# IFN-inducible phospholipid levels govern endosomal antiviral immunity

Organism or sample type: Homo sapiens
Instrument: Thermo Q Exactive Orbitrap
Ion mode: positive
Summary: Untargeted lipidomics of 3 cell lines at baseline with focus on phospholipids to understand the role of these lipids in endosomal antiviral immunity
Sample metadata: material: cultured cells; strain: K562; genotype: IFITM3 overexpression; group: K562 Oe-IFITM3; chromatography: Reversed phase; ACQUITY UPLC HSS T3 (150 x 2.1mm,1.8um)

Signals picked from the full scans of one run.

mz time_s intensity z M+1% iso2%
818.7227 693 2.4e5 1 56 -
844.7379 693 1.5e5 1 58 -
780.7069 693 2.2e5 1 54 -
898.7709 694 1.4e5 1 56 19
170.1540 695 1.6e6 - - -
880.7170 695 5.3e5 1 69 22
806.7226 695 2.6e5 1 57 -
768.7070 697 5.9e5 1 54 16
794.7225 698 6.8e5 1 54 -
896.7678 698 1.7e5 1 59 -
170.1539 698 1.6e6 1 11 -
142.1420 698 7.3e5 - - -
820.7382 698 6.6e5 1 58 -
700.6267 698 5.5e5 1 45 11
683.5997 698 1.2e5 - - -
156.1576 700 1.0e6 - - -
872.7694 700 7.2e5 1 55 -
846.7539 700 5.1e5 1 58 -
135.0839 700 2.1e5 - - -
922.7851 700 1.3e5 1 69 -
782.7227 700 4.8e5 1 52 16
898.7851 700 4.5e5 1 61 -
808.7382 701 4.2e5 1 58 -
834.7538 702 3.2e5 1 59 -
860.7695 702 1.8e5 1 61 -
924.7990 703 3.8e5 1 66 -
128.1072 703 2.0e5 - - -
950.8160 703 1.5e5 1 72 -
796.7380 705 9.3e5 1 56 15
848.7691 705 1.7e6 1 58 -
874.7847 705 1.6e6 1 58 -
822.7536 705 1.2e6 1 56 -
184.1697 705 2.0e5 - - -
185.1649 705 1.2e5 - - -
900.8002 707 8.9e5 1 64 -
142.1227 707 4.0e5 - - -
170.1539 707 1.6e6 - - -
156.1384 708 8.0e5 - - -
810.7537 708 5.8e5 1 56 17
836.7694 709 5.3e5 1 55 -
862.7851 709 4.9e5 1 61 -
888.8008 709 2.5e5 1 58 -
926.8155 710 2.6e5 1 66 -
952.8297 710 1.6e5 1 69 -
876.8006 712 3.4e6 1 62 20
902.8161 712 1.9e6 1 62 20
850.7851 712 1.5e6 1 58 18
824.7695 712 6.6e5 1 58 17
917.8293 712 1.4e5 1 61 21
153.1388 714 5.8e5 - - -
928.8312 714 2.6e5 1 67 -
138.1278 714 1.3e5 - - -
864.8007 716 3.8e5 1 58 21
890.8163 716 3.8e5 1 62 -
838.7850 716 2.8e5 1 58 17
904.8317 721 1.8e6 1 64 24
878.8163 721 1.4e6 1 63 22
930.8476 721 3.4e5 1 69 34
852.8007 721 3.2e5 1 55 15
155.1542 722 9.2e6 1 10 -
169.1699 722 3.4e6 - - -
170.1539 722 1.6e6 - - -
892.8321 724 1.4e5 1 61 27
862.8214 726 2.9e5 1 58 20
141.1386 728 7.4e6 - - -
156.1576 728 9.0e5 - - -
836.8057 728 2.3e5 1 64 19
958.8789 728 1.2e5 1 66 25
369.3514 728 5.0e5 1 28 4
664.6022 728 4.7e5 1 52 12
906.8475 728 4.2e5 1 58 23
932.8632 728 2.7e5 1 70 31
880.8319 729 1.2e5 1 63 18
690.6180 730 1.2e5 1 55 12
142.1227 731 3.5e5 - - -
890.8526 735 1.3e5 1 63 22
155.1542 736 9.0e6 - - -
864.8371 736 2.2e5 1 59 20
369.3514 737 7.0e5 1 30 4
666.6179 737 3.6e5 1 49 15
128.1072 743 1.7e5 - - -
170.1539 744 1.4e6 - - -
369.3515 747 1.4e5 1 30 -
170.1540 754 1.3e6 - - -
146.1540 754 6.4e5 - - -
239.2248 754 1.2e5 - - -
135.0839 762 1.6e5 - - -
170.1539 776 1.1e6 - - -
180.1092 785 2.0e5 1 5 -
153.0903 785 1.5e5 1 4 35
146.1540 786 6.5e5 - - -
170.1540 797 9.3e5 - - -
215.1755 803 1.4e5 - - -
167.1544 804 1.2e5 - - -
170.1289 805 8.8e5 1 14 -
230.2481 805 1.5e5 - - -
210.0077 805 1.4e5 - - -
296.0678 805 5.4e5 1 9 -
215.0038 805 3.3e5 - - -
217.0009 805 2.8e5 - - -
268.0609 805 2.2e5 - - -
301.0638 805 2.1e5 1 15 57
295.0698 805 2.0e5 - - -
218.9992 805 1.5e5 - - -
368.4252 805 1.1e5 1 27 -
220.0367 807 2.7e6 1 5 -
234.0524 807 2.4e6 1 5 4
225.0326 807 1.9e6 1 5 56
233.0545 807 1.7e6 1 5 40
170.1289 807 1.4e6 1 9 -
239.0481 807 1.1e6 - - -
140.9858 807 1.0e6 1 4 4
217.0622 807 9.0e5 1 6 10
130.1592 807 8.1e5 1 10 6
234.0887 807 7.9e5 1 7 27
229.0284 807 7.2e5 - - -
278.0897 807 6.8e5 - - -
131.1545 807 6.5e5 1 7 -
174.0311 807 6.5e5 - - -
241.0451 807 6.3e5 1 15 71
179.0271 807 5.3e5 - - -
160.0168 807 4.6e5 1 5 -
157.0046 807 4.4e5 - - -
134.0999 807 4.0e5 - - -
215.0577 807 3.5e5 - - -
198.0312 807 3.4e5 - - -
219.0390 807 3.1e5 - - -
181.0240 807 3.0e5 1 19 66
197.0377 807 3.0e5 - - -
190.0122 807 2.8e5 - - -
239.0844 807 2.5e5 - - -
173.0331 807 2.5e5 - - -
292.1052 807 2.3e5 - - -
222.0581 807 2.3e5 - - -
217.0258 807 2.1e5 - - -
192.1108 807 2.0e5 - - -
175.0489 807 1.9e5 - - -
304.3000 807 1.8e5 1 18 -
132.0846 807 1.8e5 - - -
289.1282 807 1.8e5 - - -
231.0753 807 1.8e5 - - -
232.0844 807 1.7e5 - - -
332.3312 807 1.7e5 1 23 -
199.0346 807 1.6e5 - - -
158.0121 807 1.6e5 - - -
221.0342 807 1.6e5 - - -
224.0549 807 1.5e5 1 15 66
178.0504 807 1.4e5 - - -
365.1056 807 1.4e5 1 16 -
200.0354 807 1.4e5 - - -
192.0075 807 1.4e5 - - -
176.0355 807 1.4e5 - - -
179.0478 807 1.3e5 - - -
157.0146 807 1.3e5 - - -
241.0811 807 1.2e5 - - -
214.0486 807 1.2e5 - - -
258.0887 807 1.2e5 - - -
201.0334 807 1.1e5 - - -
283.0855 807 1.1e5 - - -
173.0221 807 1.1e5 - - -
257.0044 807 1.1e5 - - -
191.0100 807 1.1e5 - - -
249.2537 807 1.6e7 1 14 1
263.2693 807 4.4e6 1 15 1
146.1540 807 1.6e6 1 9 -
139.9880 807 9.6e5 1 4 40
204.9952 807 5.9e5 1 7 60
224.0260 807 4.7e5 - - -
248.0654 807 4.7e5 - - -
159.0190 807 4.4e5 - - -
277.2851 807 4.3e5 1 17 -
226.0229 807 2.5e5 - - -
208.9909 807 2.4e5 - - -
223.0056 807 2.1e5 - - -
231.0389 807 2.1e5 - - -
186.9955 807 2.1e5 - - -
181.0146 807 1.9e5 - - -
250.0607 807 1.9e5 - - -
228.0218 807 1.8e5 - - -
338.1610 807 1.8e5 - - -
161.0144 807 1.5e5 - - -
171.1857 807 1.4e5 - - -
242.0364 807 1.3e5 - - -
238.0609 807 1.2e5 - - -
211.0124 807 1.1e5 - - -
237.0406 807 1.1e5 - - -
254.9826 807 1.1e5 - - -
235.2380 808 2.2e7 1 13 1
132.1384 808 1.7e7 1 8 -
199.9992 808 1.3e6 1 6 -
200.0595 808 7.9e5 1 7 -
219.0304 808 7.6e5 - - -
219.0905 808 5.2e5 1 7 -
268.9984 808 3.1e5 - - -
262.9816 808 2.8e5 - - -
281.9521 808 2.6e5 - - -
218.0101 808 2.4e5 - - -
200.0959 808 2.0e5 - - -
236.2358 808 1.6e5 - - -
260.1171 808 1.6e5 - - -
